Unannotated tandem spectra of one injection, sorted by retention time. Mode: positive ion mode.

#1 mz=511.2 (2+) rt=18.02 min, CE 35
424.2 5
424.9 3
429.7 3
438.4 99
439.3 7
447.3 4
452.4 100
453.3 5
461.4 47
462.4 5
487.9 19
496.9 7
501.7 10
502.3 4

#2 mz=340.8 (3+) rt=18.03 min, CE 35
302.1 3
325.5 14
331.7 4
396.9 5
411.8 3
438.3 11
452.1 8
452.7 3
461.4 100
475.3 9
476.0 2

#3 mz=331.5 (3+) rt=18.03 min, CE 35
306.5 11
316.1 45
322.3 14
396.7 10
397.3 3
402.9 3
416.5 2
424.5 8
437.2 2
438.1 6
447.5 26
452.5 4
461.4 100
475.3 23

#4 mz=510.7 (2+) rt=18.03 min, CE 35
424.2 6
424.8 3
429.9 7
438.4 100
447.4 3
452.3 90
461.4 45
487.9 17
496.9 6
501.9 8

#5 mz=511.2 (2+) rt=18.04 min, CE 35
424.4 8
429.7 3
430.5 4
438.4 100
439.3 10
447.4 4
452.4 99
453.2 10
461.4 47
462.4 4
487.9 21
497.0 4
501.6 9
502.3 6

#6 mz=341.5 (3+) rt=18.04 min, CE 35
315.9 4
325.7 33
331.6 9
332.3 3
396.9 5
402.8 3
438.4 16
447.4 6
452.4 15
453.5 3
461.2 100
461.9 69
462.8 4
475.4 19

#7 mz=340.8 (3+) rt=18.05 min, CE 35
316.3 2
325.6 33
331.7 12
396.7 4
402.6 5
438.2 7
438.8 5
447.2 3
452.1 10
452.8 3
461.2 100
461.8 45
475.3 11

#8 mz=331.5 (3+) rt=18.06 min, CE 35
306.3 10
307.1 3
315.7 17
316.3 27
322.3 17
396.9 13
424.4 9
437.3 3
438.2 7
438.8 3
447.3 25
452.1 2
461.4 100
475.3 20

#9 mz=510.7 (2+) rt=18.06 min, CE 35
424.5 10
429.9 5
438.3 100
447.3 3
452.3 90
461.2 35
461.9 14
487.8 16
488.4 4
496.9 6
501.8 8

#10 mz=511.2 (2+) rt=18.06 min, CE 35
424.4 7
430.0 3
438.4 93
439.3 6
452.3 100
453.3 7
461.4 51
462.2 4
487.9 18
488.8 2
497.0 4
501.9 14

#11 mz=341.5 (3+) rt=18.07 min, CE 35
301.9 4
325.7 29
326.5 5
331.8 11
396.8 7
402.9 6
438.4 10
447.4 5
452.2 9
452.9 6
461.1 100
461.9 69
462.7 5
475.3 11

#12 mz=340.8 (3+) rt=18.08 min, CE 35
315.9 3
325.6 25
331.7 6
402.6 3
438.4 7
447.4 4
452.4 10
461.4 100
475.4 8

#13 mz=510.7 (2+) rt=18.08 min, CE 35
424.3 7
424.9 3
430.0 8
438.3 100
447.4 3
452.2 65
452.8 16
461.2 32
461.9 16
487.9 19
496.7 4
501.9 8

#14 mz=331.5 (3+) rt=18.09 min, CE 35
306.4 9
315.9 40
316.6 11
322.3 18
396.8 14
411.8 2
424.1 7
424.8 4
430.1 2
438.4 10
447.3 31
452.9 3
461.3 100
475.3 26

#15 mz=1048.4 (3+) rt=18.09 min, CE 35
963.9 12
994.7 49
1001.0 18
1009.1 19
1014.6 34
1015.9 17
1018.0 31
1019.3 13
1021.8 37
1024.0 76
1027.7 100
1033.7 34
1436.1 15
1491.4 23

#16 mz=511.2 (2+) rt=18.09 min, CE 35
424.4 7
429.8 5
438.1 64
438.9 43
447.3 3
452.3 100
453.2 6
461.4 47
462.3 6
487.9 22
488.9 3
497.0 6
501.9 17
635.2 3

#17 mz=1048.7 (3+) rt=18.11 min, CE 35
982.3 16
994.4 60
1012.2 26
1014.4 29
1015.5 21
1018.0 68
1021.3 42
1023.8 81
1027.5 100
1033.7 37
1378.5 27
1436.0 19
1458.7 19
1491.3 21

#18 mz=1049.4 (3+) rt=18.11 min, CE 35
994.7 38
1002.9 16
1011.9 14
1012.8 13
1015.0 34
1018.3 31
1021.8 36
1024.1 58
1027.8 100
1028.5 13
1031.3 14
1034.0 38
1379.2 15
1491.7 19

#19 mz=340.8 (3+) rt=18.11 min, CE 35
325.8 21
331.7 4
396.9 3
402.7 2
438.3 8
447.4 3
452.4 9
461.4 100
475.3 9

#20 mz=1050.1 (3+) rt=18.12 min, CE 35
995.1 27
1001.3 18
1003.3 18
1009.2 23
1012.7 44
1015.1 32
1018.7 59
1022.3 55
1024.4 48
1027.8 77
1028.5 100
1031.0 20
1034.1 35
1492.0 21

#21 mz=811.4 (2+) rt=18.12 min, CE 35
666.1 9
666.9 5
679.9 15
680.7 42
722.9 14
736.9 100
788.3 11
793.6 11
794.5 4
1066.5 7
1164.7 9
1165.5 15
1166.5 5
1222.6 6

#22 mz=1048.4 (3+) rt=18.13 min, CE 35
988.7 19
991.7 17
994.7 26
1002.7 20
1012.2 14
1014.7 23
1015.7 20
1018.1 33
1021.8 28
1024.1 40
1027.6 100
1033.7 21
1379.1 14
1436.2 31

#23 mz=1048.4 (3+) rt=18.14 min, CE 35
957.3 15
973.2 18
994.1 30
1008.7 25
1012.7 12
1014.6 13
1015.5 13
1021.3 45
1023.6 30
1027.2 100
1033.5 24
1378.2 19
1488.3 12
1491.1 14

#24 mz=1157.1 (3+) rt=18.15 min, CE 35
1139.9 100

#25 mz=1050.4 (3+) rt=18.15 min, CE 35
987.3 16
995.5 21
996.2 13
1003.5 18
1010.1 13
1015.4 33
1019.0 44
1019.9 14
1022.5 46
1025.0 40
1028.7 100
1034.9 40
1437.8 19
1438.7 14

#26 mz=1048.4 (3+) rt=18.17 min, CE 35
969.9 21
973.0 11
988.4 14
994.3 13
1014.2 14
1014.8 31
1018.1 30
1021.9 44
1023.9 52
1027.6 100
1033.8 19
1034.5 13
1378.7 17
1436.5 23

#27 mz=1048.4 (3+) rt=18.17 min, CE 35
983.0 14
994.3 58
1011.9 20
1014.4 16
1015.4 15
1017.9 52
1021.5 52
1023.5 46
1027.3 100
1029.4 13
1033.2 30
1459.3 13
1490.9 28
1523.9 13

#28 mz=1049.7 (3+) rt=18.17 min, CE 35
989.4 34
1001.4 24
1009.5 29
1012.5 30
1013.4 25
1014.8 37
1016.9 34
1018.5 86
1022.3 29
1024.3 63
1027.6 100
1028.4 60
1031.7 24
1034.3 69

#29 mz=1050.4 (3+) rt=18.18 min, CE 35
974.2 20
995.5 33
1003.8 15
1013.2 22
1015.6 34
1019.2 54
1022.7 39
1024.8 47
1027.8 20
1028.6 100
1034.3 20
1034.9 32
1437.8 22
1492.7 20

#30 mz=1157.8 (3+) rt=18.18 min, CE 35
604.1 48
774.3 62
1018.2 39
1103.5 100

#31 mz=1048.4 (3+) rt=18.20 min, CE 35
969.3 20
994.4 33
1012.2 16
1014.4 45
1015.6 21
1018.0 42
1019.9 16
1021.4 48
1022.1 17
1023.8 52
1025.0 16
1027.5 100
1033.6 30
1436.4 25

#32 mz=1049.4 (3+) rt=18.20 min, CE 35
994.7 43
1002.7 25
1012.7 26
1014.9 36
1018.0 30
1018.8 43
1021.4 32
1022.2 42
1024.1 75
1027.8 100
1028.6 27
1034.2 31
1436.7 33
1491.8 38

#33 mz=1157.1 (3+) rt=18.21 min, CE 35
982.4 53
1128.0 100
1757.8 32

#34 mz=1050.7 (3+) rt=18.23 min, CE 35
959.2 27
993.4 31
995.9 86
1003.9 31
1013.6 32
1019.3 75
1023.0 50
1025.3 100
1026.6 29
1028.5 75
1029.2 86
1035.1 49
1438.0 35
1493.6 30

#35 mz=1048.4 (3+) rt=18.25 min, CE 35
985.3 15
986.5 13
989.0 12
994.4 39
1012.2 14
1018.1 38
1018.8 16
1021.8 53
1024.0 39
1027.7 100
1033.5 24
1034.2 16
1436.4 12
1491.3 21

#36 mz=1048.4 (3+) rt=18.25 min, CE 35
988.4 31
992.1 16
994.3 41
1002.4 24
1011.9 29
1014.2 22
1015.2 16
1017.7 49
1021.3 42
1023.6 49
1027.2 100
1027.8 18
1032.6 17
1033.6 64

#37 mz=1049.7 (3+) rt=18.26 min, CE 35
993.5 17
995.0 28
1012.3 18
1015.5 20
1016.6 17
1018.3 66
1021.9 18
1022.6 23
1024.5 43
1027.9 100
1028.7 21
1034.2 43
1379.3 21
1436.7 17

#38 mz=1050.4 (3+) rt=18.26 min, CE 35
995.5 28
1003.6 11
1013.2 13
1015.4 21
1016.4 17
1019.3 44
1022.7 44
1024.9 56
1028.4 100
1029.2 30
1034.7 35
1437.3 12
1492.5 15
1493.5 13

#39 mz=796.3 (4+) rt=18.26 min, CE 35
775.7 15
776.4 13
777.5 7
780.4 100
785.2 7
970.2 13
983.8 7
991.8 7
1005.1 12
1007.0 28
1007.8 10
1013.4 13
1014.3 6
1032.4 21

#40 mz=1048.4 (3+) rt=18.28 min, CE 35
957.9 20
973.6 11
994.6 25
1002.8 18
1009.0 15
1012.3 19
1014.3 11
1018.1 26
1021.9 31
1023.8 38
1024.5 11
1027.7 100
1030.4 15
1033.6 22

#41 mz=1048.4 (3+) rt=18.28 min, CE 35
979.1 19
988.3 27
994.1 21
1000.7 27
1011.8 19
1014.5 26
1017.7 37
1021.4 49
1023.5 26
1027.3 100
1033.1 32
1033.8 17
1378.1 19
1490.8 16

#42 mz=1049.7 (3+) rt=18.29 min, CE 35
986.5 15
989.1 18
994.8 20
995.7 15
1012.8 21
1015.7 23
1016.4 19
1018.3 32
1022.3 47
1024.3 35
1027.9 100
1028.8 20
1033.9 35
1491.7 14

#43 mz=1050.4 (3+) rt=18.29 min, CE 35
989.4 16
993.4 18
995.7 28
1010.0 15
1012.9 18
1015.6 31
1016.5 17
1019.1 51
1022.3 28
1022.9 29
1024.9 57
1028.7 100
1034.9 49
1437.8 18

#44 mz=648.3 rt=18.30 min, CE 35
209.4 35
227.0 32
298.3 27
404.1 29
405.6 34
406.2 40
428.3 36
501.7 27
568.1 59
570.6 48
604.2 61
620.1 37
630.3 72
637.8 100

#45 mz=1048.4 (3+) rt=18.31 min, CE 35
969.8 15
988.6 14
991.5 16
994.7 28
1008.6 19
1011.8 15
1014.7 15
1016.1 14
1018.4 54
1021.7 19
1024.0 51
1027.6 100
1033.9 29
1436.2 17

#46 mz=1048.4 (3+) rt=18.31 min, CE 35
988.4 16
994.2 36
1008.4 18
1012.0 16
1014.3 41
1017.8 67
1021.3 46
1023.6 47
1027.3 100
1033.4 40
1378.3 27
1435.7 23
1460.0 24
1490.5 15

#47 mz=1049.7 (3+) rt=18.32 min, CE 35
991.5 14
995.1 26
997.6 14
1009.3 20
1015.1 36
1018.4 46
1019.1 19
1022.0 48
1024.4 53
1027.9 100
1028.6 35
1034.4 26
1436.7 15
1491.8 17

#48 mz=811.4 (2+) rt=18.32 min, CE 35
666.1 15
680.1 51
681.0 11
722.7 15
736.7 100
737.4 23
788.3 20
793.2 7
1065.4 6
1066.5 7
1164.6 13
1165.5 14
1221.6 5
1222.6 6

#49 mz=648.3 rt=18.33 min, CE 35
321.2 68
413.8 58
501.2 38
550.2 50
567.9 100
582.9 91
589.1 71
591.5 77
601.1 45
619.1 55
626.5 84
629.9 77
632.0 84
635.9 64

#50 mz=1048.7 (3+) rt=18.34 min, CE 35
973.3 23
988.5 31
994.5 39
1002.4 33
1009.1 28
1014.3 39
1018.0 52
1019.8 23
1021.4 61
1023.9 68
1027.2 100
1028.0 95
1033.3 32
1491.4 26

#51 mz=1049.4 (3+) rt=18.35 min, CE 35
970.0 24
973.9 16
994.6 25
1001.3 30
1011.2 15
1014.8 20
1018.5 49
1021.9 42
1024.2 89
1027.8 100
1028.5 22
1033.9 48
1378.9 20
1436.6 20

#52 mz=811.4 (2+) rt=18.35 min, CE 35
666.5 15
680.2 46
680.9 16
722.7 14
728.0 8
736.7 100
737.5 28
788.5 23
793.6 9
1066.4 8
1164.5 9
1165.5 18
1166.5 5
1222.6 7

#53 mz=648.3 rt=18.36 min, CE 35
315.4 40
385.8 28
432.9 66
491.5 20
506.4 34
515.3 27
522.3 59
556.8 42
567.8 30
579.6 31
612.7 73
621.4 100
625.7 28
629.9 74

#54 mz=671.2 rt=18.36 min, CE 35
347.1 100
491.2 3
508.9 58

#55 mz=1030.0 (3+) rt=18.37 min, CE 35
964.2 13
975.5 29
982.3 13
996.2 13
997.1 13
999.4 14
1002.7 38
1006.3 13
1008.7 100
1012.3 17
1014.9 36
1407.8 13
1460.1 18
1462.4 24

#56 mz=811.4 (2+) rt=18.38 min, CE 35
665.9 6
666.7 10
680.2 54
681.0 14
722.8 15
736.3 17
737.0 100
788.2 16
789.0 6
793.5 10
1066.5 7
1164.4 9
1165.5 19
1222.5 8

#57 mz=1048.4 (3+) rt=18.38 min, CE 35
991.8 22
994.4 21
1012.4 30
1014.5 30
1016.0 16
1018.1 36
1021.4 30
1022.1 33
1024.0 73
1027.1 16
1027.7 100
1033.6 44
1436.2 17
1491.5 18

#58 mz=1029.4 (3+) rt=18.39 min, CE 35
918.4 18
938.6 16
952.0 15
954.0 16
969.0 29
975.3 42
998.9 21
1002.6 46
1008.3 100
1014.6 22
1349.8 39
1407.2 15
1460.0 15
1462.4 18

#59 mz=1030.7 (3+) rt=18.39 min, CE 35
933.1 21
973.9 26
975.9 45
976.5 33
993.1 20
997.5 21
999.4 22
1002.6 34
1003.5 42
1008.8 100
1009.5 80
1015.2 63
1408.3 34
1463.2 42

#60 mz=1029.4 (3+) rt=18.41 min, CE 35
969.6 18
975.5 26
993.5 13
996.7 14
999.5 12
1002.9 40
1008.6 100
1011.1 17
1012.5 15
1014.7 59
1346.8 11
1407.6 17
1445.2 11
1463.2 24

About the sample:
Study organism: Spinacia oleracea
MS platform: LTQ-FT (Thermo Fisher Scientific)
Sample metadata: organism: Spinacia oleracea; tissue: leaf; cultivar: Wasesaradaakari
Dataset: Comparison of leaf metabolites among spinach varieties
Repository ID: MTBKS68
